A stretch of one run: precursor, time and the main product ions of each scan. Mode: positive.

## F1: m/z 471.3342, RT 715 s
- 132.989:5
- 469.392:5
- 471.333:100

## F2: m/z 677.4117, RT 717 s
- 90.977:6
- 158.966:9
- 200.953:9
- 226.954:8
- 495.268:6
- 551.331:11
- 607.386:8
- 675.451:24
- 677.411:100

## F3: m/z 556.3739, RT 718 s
- 87.043:24
- 90.977:42
- 133.087:27
- 158.964:89
- 216.922:70
- 226.955:100
- 371.240:21
- 515.314:28
- 553.351:69
- 553.393:27
- 553.853:23
- 554.359:30

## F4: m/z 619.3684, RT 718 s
- 133.087:5
- 158.965:6
- 540.009:9
- 558.022:6
- 573.363:6
- 616.582:10
- 617.418:24
- 619.369:100

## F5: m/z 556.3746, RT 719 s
- 132.989:17
- 158.967:75
- 216.924:58
- 218.924:24
- 223.064:18
- 226.952:100
- 421.232:21
- 553.351:32
- 553.851:25

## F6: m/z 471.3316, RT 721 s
- 132.986:7
- 158.965:4
- 468.361:4
- 471.332:100

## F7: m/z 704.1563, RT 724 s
- 81.031:12
- 87.044:59
- 90.977:12
- 145.088:14
- 158.965:31
- 203.130:28
- 216.924:19
- 218.922:14
- 226.954:100
- 261.171:12
- 294.938:11
- 359.211:11
- 362.930:14
- 475.291:11

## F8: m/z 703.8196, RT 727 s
- 81.032:17
- 87.044:86
- 90.977:19
- 99.082:13
- 117.092:20
- 145.087:15
- 158.965:50
- 200.124:27
- 203.130:23
- 216.924:27
- 218.925:16
- 226.955:100
- 261.172:22
- 649.424:14

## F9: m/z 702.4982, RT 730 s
- 87.044:19
- 90.976:5
- 158.965:26
- 203.131:5
- 216.924:7
- 218.922:4
- 226.953:100
- 227.958:6
- 291.907:4
- 294.940:4
- 362.928:13
- 417.251:4
- 430.915:11
- 698.956:6

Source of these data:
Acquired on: maXis
Run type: blank
Method: C18 RP-UHPLC, maXis Impact, positive mode
Repository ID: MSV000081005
